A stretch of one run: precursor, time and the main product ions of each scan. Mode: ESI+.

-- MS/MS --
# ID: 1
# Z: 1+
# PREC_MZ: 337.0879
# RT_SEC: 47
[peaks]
* peak 127.0238 11.89
* peak 145.0347 14.56
* peak 155.0193 15.87
* peak 156.9640 14.44
* peak 157.0352 26.56
* peak 171.0137 18.70
* peak 173.0300 22.14
* peak 190.9869 16.32
* peak 199.0088 12.36
* peak 208.9971 8.95
* peak 217.0192 100.00
* peak 229.0190 27.14
* peak 235.0303 13.50
* peak 247.0660 11.94
* peak 251.0435 11.13
* peak 275.0611 12.28
* peak 319.0507 15.45
* peak 319.1001 34.75

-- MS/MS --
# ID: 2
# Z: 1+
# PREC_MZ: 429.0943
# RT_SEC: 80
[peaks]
* peak 118.9718 6.18
* peak 120.9874 4.21
* peak 147.0391 10.63
* peak 161.0184 47.75
* peak 175.0341 8.58
* peak 191.0293 8.53
* peak 229.1016 6.52
* peak 237.0003 5.31
* peak 237.0344 100.00

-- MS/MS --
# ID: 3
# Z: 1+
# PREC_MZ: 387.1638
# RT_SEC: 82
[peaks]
* peak 91.0548 1.48
* peak 119.0494 2.81
* peak 147.0438 7.84
* peak 165.0547 2.19
* peak 175.0389 5.22
* peak 189.0546 2.84
* peak 193.0493 3.11
* peak 203.0526 44.14
* peak 207.0663 2.60
* peak 207.0990 7.11
* peak 211.0596 1.67
* peak 225.0761 1.39
* peak 313.1255 11.18
* peak 387.1624 100.00

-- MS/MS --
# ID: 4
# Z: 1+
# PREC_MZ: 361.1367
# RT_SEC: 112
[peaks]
* peak 121.0499 5.76
* peak 178.0471 1.88
* peak 179.0549 34.25
* peak 236.9665 2.18
* peak 295.1045 13.17
* peak 325.1150 6.12
* peak 343.1252 16.77
* peak 344.1107 2.26
* peak 361.1366 100.00

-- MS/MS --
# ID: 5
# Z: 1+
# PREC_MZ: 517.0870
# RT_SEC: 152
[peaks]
* peak 121.0287 4.52
* peak 153.0549 4.98
* peak 157.9664 4.27
* peak 169.9661 4.81
* peak 175.0393 4.62
* peak 185.9615 4.55
* peak 193.0494 21.95
* peak 207.0652 44.38
* peak 215.9712 5.74
* peak 264.9791 6.74
* peak 265.9872 31.62
* peak 280.0025 22.40
* peak 287.9925 5.36
* peak 305.9825 4.71
* peak 354.0028 11.51
* peak 368.0186 100.00
* peak 408.0138 9.46
* peak 440.0399 4.23

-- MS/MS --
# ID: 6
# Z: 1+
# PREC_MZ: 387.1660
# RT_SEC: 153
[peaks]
* peak 139.0391 2.19
* peak 147.0439 1.08
* peak 165.0547 3.10
* peak 175.0394 1.37
* peak 179.0699 1.28
* peak 193.0496 11.27
* peak 203.0525 34.89
* peak 207.0652 7.47
* peak 207.0983 3.27
* peak 211.0601 2.51
* peak 225.0751 1.60
* peak 259.0785 3.10
* peak 369.1525 2.05
* peak 387.1620 100.00

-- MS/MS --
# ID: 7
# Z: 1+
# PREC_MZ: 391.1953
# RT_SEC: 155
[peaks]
* peak 149.0233 45.31
* peak 167.0338 3.80
* peak 296.9030 1.45
* peak 391.1941 100.00

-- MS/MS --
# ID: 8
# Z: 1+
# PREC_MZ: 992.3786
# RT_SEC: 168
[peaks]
* peak 149.0599 4.06
* peak 177.0544 18.26
* peak 191.0706 12.12
* peak 195.0653 13.84
* peak 209.0807 100.00

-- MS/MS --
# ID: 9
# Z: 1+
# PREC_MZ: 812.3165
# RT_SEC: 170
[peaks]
* peak 149.0596 7.18
* peak 177.0544 25.24
* peak 191.0701 14.20
* peak 195.0650 14.09
* peak 209.0806 100.00

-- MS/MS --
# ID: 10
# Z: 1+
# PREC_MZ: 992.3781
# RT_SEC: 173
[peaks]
* peak 149.0596 6.22
* peak 177.0546 18.10
* peak 191.0702 14.01
* peak 195.0650 10.86
* peak 209.0807 100.00
* peak 227.0915 3.35

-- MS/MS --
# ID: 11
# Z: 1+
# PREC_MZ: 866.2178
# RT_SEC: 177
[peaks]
* peak 163.0751 25.61
* peak 177.0543 13.20
* peak 191.0697 23.12
* peak 209.0807 100.00
* peak 235.9764 13.01
* peak 263.9708 38.75
* peak 266.9962 10.85
* peak 268.0015 12.01
* peak 294.0039 18.41
* peak 298.0133 18.13
* peak 307.9972 85.21
* peak 321.0035 12.34
* peak 322.0134 20.97
* peak 340.0229 17.41
* peak 410.0295 98.68
* peak 442.0563 16.65
* peak 460.1902 9.81
* peak 520.0828 25.39

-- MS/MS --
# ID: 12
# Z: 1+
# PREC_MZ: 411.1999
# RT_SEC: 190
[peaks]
* peak 185.0416 0.52
* peak 189.1271 2.89
* peak 199.0361 0.71
* peak 217.0470 2.67
* peak 231.0626 1.93
* peak 231.1375 0.65
* peak 249.0730 12.39
* peak 249.1468 2.83
* peak 411.1977 100.00

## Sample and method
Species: Stachytarpheta cayennensis
Instrument: Q Exactive
Latitude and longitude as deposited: 21.64 N, 158.05 W
Method: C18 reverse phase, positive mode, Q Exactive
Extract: methanol-water (4:1)
Material: plant
Project: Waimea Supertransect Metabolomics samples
